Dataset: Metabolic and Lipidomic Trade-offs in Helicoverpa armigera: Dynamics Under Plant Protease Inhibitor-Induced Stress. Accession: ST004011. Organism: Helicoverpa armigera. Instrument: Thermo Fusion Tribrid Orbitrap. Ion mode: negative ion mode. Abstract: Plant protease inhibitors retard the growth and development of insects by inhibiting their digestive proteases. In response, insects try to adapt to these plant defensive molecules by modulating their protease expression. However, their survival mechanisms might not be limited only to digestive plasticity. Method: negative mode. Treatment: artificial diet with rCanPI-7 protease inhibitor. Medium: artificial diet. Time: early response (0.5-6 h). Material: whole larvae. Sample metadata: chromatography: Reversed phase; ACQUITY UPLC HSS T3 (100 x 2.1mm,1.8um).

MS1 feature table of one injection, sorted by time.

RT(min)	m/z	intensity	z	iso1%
7.31	723.594	1.8e4	1	47
7.31	463.343	1.5e4	-	-
7.31	535.180	1.5e4	-	-
7.31	1023.218	1.3e4	-	-
7.31	440.223	1.1e4	-	-
7.31	420.296	9.5e3	-	-
7.34	1056.656	7.5e4	1	57
7.34	1124.644	2.0e4	1	75
7.34	479.337	1.4e4	-	-
7.34	752.487	1.3e4	1	63
7.34	1192.631	1.0e4	-	-
7.34	641.163	1.0e4	-	-
7.37	386.939	1.2e4	-	-
7.37	255.124	9.2e3	-	-
7.40	559.307	6.7e4	1	35
7.40	627.294	3.4e4	1	41
7.40	695.282	3.2e4	1	30
7.40	341.269	1.9e4	-	-
7.40	763.269	1.6e4	1	38
7.40	899.244	9.3e3	-	-
7.43	511.319	1.3e4	-	-
7.43	705.543	1.2e4	-	-
7.43	831.257	1.1e4	-	-
7.43	235.926	9.1e3	-	-
7.46	825.107	1.9e4	1	44
7.46	898.493	9.4e3	-	-
7.49	769.498	3.4e4	-	-
7.49	905.472	1.6e4	1	44
7.49	773.516	1.6e4	-	-
7.49	834.550	1.4e4	1	50
7.49	876.560	1.2e4	-	-
7.49	973.459	1.0e4	1	59
7.49	788.507	9.3e3	-	-
7.52	718.855	2.4e4	-	-
7.52	837.485	1.9e4	1	64
7.52	929.578	1.6e4	-	-
7.52	673.253	1.1e4	-	-
7.52	786.842	1.1e4	-	-
7.52	417.300	1.0e4	-	-
7.55	432.865	1.9e4	-	-
